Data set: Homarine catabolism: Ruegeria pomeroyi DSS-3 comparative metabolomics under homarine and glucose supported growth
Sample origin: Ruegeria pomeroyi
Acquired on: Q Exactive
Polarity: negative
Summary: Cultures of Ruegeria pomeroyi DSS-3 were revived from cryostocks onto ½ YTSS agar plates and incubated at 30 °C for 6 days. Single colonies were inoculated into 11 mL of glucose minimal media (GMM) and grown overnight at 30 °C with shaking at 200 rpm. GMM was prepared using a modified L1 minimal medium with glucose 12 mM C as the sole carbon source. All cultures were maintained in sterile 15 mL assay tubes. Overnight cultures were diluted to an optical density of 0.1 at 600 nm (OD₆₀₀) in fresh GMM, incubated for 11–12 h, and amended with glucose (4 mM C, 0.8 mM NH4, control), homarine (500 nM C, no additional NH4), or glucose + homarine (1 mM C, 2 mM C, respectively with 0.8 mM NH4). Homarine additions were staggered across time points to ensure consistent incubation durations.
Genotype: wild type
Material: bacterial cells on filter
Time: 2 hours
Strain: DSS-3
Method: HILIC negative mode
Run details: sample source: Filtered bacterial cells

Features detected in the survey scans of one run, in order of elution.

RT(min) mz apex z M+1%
7.69 161.0458 7.2e4 - -
7.69 340.8471 5.9e4 - -
7.69 190.0729 5.6e4 - -
7.69 184.0621 5.2e4 - -
7.69 156.0559 5.0e4 - -
7.69 276.8637 3.9e4 - -
7.69 283.6375 3.8e4 - -
7.70 78.9657 1.5e5 - -
7.70 94.0286 7.0e4 - -
7.70 185.0214 5.3e4 - -
7.70 154.0864 5.3e4 - -
7.70 225.0891 4.9e4 - -
7.72 226.7609 4.4e4 - -
7.73 61.0023 1.1e5 - -
7.73 226.8808 6.2e4 - -
7.73 87.0188 4.0e4 - -
7.75 115.0057 5.6e4 - -
7.75 158.0464 5.6e4 - -
7.75 61.0048 5.5e4 - -
7.75 61.0093 5.2e4 - -
7.76 290.0070 7.1e4 - -
7.76 416.0498 6.2e4 - -
7.78 82.0286 4.3e5 - -
7.78 110.0348 3.4e5 - -
7.78 65.9973 3.3e5 - -
7.78 123.0553 3.0e5 - -
7.78 66.0085 2.7e5 - -
7.78 95.0239 2.4e5 - -
7.78 107.0239 2.3e5 - -
7.78 111.0552 2.3e5 - -
7.78 124.0506 2.3e5 - -
7.78 138.0663 2.1e5 - -
7.78 108.0192 1.7e5 - -
7.78 114.0185 1.7e5 - -
7.78 111.0189 1.5e5 - -
7.78 93.0082 1.4e5 - -
7.78 134.0713 1.3e5 - -
7.78 162.0665 1.2e5 - -
7.78 189.0773 1.2e5 - -
7.78 74.0235 1.1e5 - -
7.78 127.0503 9.5e4 - -
7.78 173.0460 9.0e4 - -
7.78 184.0852 7.8e4 - -
7.78 113.0346 7.5e4 - -
7.78 72.0079 7.4e4 - -
7.78 112.0140 7.3e4 - -
7.78 292.0049 5.6e4 - -
7.78 61.0260 5.6e4 - -
7.80 77.9684 1.4e5 - -
7.80 125.0346 1.2e5 - -
7.80 203.0820 8.6e4 - -
7.80 122.0845 7.0e4 - -
7.80 307.6777 5.9e4 - -
7.81 182.8243 4.0e5 - -
7.81 358.8735 2.4e5 - -
7.81 255.8815 2.3e5 - -
7.81 216.8977 1.2e5 - -
7.81 360.8717 9.0e4 - -
7.81 116.0243 8.9e4 - -
7.81 354.8777 7.9e4 - -
7.81 152.0456 7.6e4 - -
7.81 302.6826 6.2e4 - -
7.81 135.0666 6.1e4 - -
7.81 135.0554 5.8e4 - -
7.81 123.0189 5.7e4 - -
7.83 253.8836 2.3e5 - -
7.83 218.8957 2.2e5 - -
7.83 180.8414 1.5e5 - -
7.83 226.8779 6.3e4 - -
7.83 220.7664 6.2e4 - -
7.83 162.8402 5.5e4 - -
7.83 156.0559 3.7e4 - -
7.84 301.6832 3.1e5 - -
7.84 184.8223 2.0e5 - -
7.84 178.8434 1.7e5 - -
7.84 267.0735 6.9e4 - -
7.84 206.1010 6.7e4 - -
7.84 90.9702 4.6e4 - -
7.86 164.0457 7.0e4 - -
7.86 108.0385 6.4e4 - -
7.86 202.0729 6.3e4 - -
7.86 334.1259 5.6e4 - -
7.86 135.0302 5.4e4 - -
7.88 180.8263 2.2e5 - -
7.88 159.0668 2.2e5 - -
7.88 222.7645 1.5e5 - -
7.88 100.9844 1.3e5 - -
7.88 160.8422 1.1e5 - -
7.88 304.6803 9.3e4 - -
7.88 149.0460 9.2e4 - -
7.88 160.0508 6.1e4 - -
7.88 221.1545 4.1e4 - -
7.88 283.6376 3.5e4 - -
7.89 120.0556 3.1e5 - -
7.89 167.8508 8.1e4 - -
7.89 242.1037 4.8e4 - -
7.89 154.0865 4.2e4 - -
7.91 356.8755 2.1e5 - -
7.91 220.8937 1.2e5 - -
7.91 224.7625 1.2e5 - -
7.91 61.0360 9.5e4 - -
7.91 414.0519 7.4e4 - -
7.91 375.6327 4.0e4 - -
7.92 214.0813 1.4e5 - -
7.92 374.8688 5.9e4 - -
7.92 157.0115 5.0e4 - -
7.94 61.0164 1.8e5 - -
7.94 61.9981 1.1e5 - -
7.94 61.0176 1.1e5 - -
7.94 376.8665 6.6e4 - -
7.94 123.8375 4.0e4 - -
7.96 299.6852 1.2e5 - -
7.96 158.8442 5.6e4 - -
7.99 61.0007 2.8e5 - -
7.99 174.9060 1.4e5 - -
7.99 198.7986 4.2e4 - -
8.00 305.6792 2.6e5 - -
8.03 61.1154 1.6e5 - -
8.03 190.0729 5.0e4 - -
8.05 61.0167 1.9e5 - -
8.05 116.0342 4.0e4 - -
8.07 303.6812 3.9e5 - -
8.07 176.9040 1.5e5 - -
8.07 61.0093 5.1e4 - -
8.07 276.8638 4.7e4 - -
8.08 256.8790 1.7e5 - -
8.08 256.8861 6.3e4 - -
8.08 154.0865 4.7e4 - -
8.10 61.0264 4.6e4 - -
8.10 336.3275 4.5e4 - -
8.10 117.0909 4.4e4 - -
8.10 171.8469 3.9e4 - -
8.16 93.0334 1.3e5 - -
8.16 123.8831 4.0e4 - -
8.18 408.8389 1.6e5 - -
8.18 410.8366 1.4e5 - -
8.18 334.8561 1.3e5 - -
8.18 87.0188 4.7e4 - -
8.18 115.0057 4.3e4 - -
8.20 169.8488 9.1e4 - -
8.20 137.0459 6.7e4 - -
8.20 127.0502 6.3e4 - -
8.20 140.0456 5.7e4 - -
8.20 274.8665 4.8e4 - -
8.23 312.8510 6.6e4 - -
8.25 68.0130 3.4e5 - -
8.25 124.0506 2.4e5 - -
8.25 179.0568 2.2e5 - -
8.25 95.0239 1.6e5 - -
8.25 108.0192 1.6e5 - -
8.25 111.0552 1.6e5 - -
8.25 67.0289 1.2e5 - -
8.25 90.9702 1.1e5 - -
8.25 134.0714 1.1e5 - -
8.25 96.0079 9.1e4 - -
8.25 139.0503 7.9e4 - -
8.25 138.0299 7.7e4 - -
8.25 152.0457 7.6e4 - -
8.25 113.0345 6.4e4 - -
8.25 123.0189 4.8e4 - -
8.26 157.0512 4.3e5 - -
8.26 92.0242 3.9e5 - -
8.26 147.0668 3.9e5 - -
8.26 98.9479 3.9e5 - -
8.26 159.0668 3.6e5 - -
8.26 136.0506 3.4e5 - -
8.26 150.0664 3.3e5 - -
8.26 175.0619 3.3e5 - -
8.26 135.0667 3.1e5 - -
8.26 186.0779 2.9e5 - -
8.26 122.0349 2.9e5 - -
8.26 189.0776 2.8e5 - -
8.26 162.0665 2.7e5 - -
8.26 90.0086 2.4e5 - -
8.26 200.0938 2.4e5 - -
8.26 198.0780 2.3e5 - -
8.26 146.0715 2.2e5 - -
8.26 172.0621 2.1e5 - -
8.26 177.0775 2.0e5 - -
8.26 149.0459 1.9e5 - -
8.26 173.0825 1.9e5 - -
8.26 160.0508 1.8e5 - -
8.26 173.0461 1.8e5 - -
8.26 144.0557 1.7e5 - -
8.26 121.0397 1.6e5 - -
8.26 108.0556 1.6e5 - -
8.26 119.0240 1.5e5 - -
8.26 146.0351 1.4e5 - -
8.26 201.0776 1.4e5 - -
8.26 187.0620 1.3e5 - -
8.26 161.0460 1.3e5 - -
8.26 97.0395 1.3e5 - -
8.26 116.0243 1.2e5 - -
8.26 161.0824 1.2e5 - -
8.26 158.0465 1.2e5 - -
8.26 135.0555 1.1e5 - -
8.26 174.0777 1.0e5 - -
8.26 190.0729 9.8e4 - -
8.26 137.0347 9.4e4 - -
8.26 94.0286 8.0e4 - -
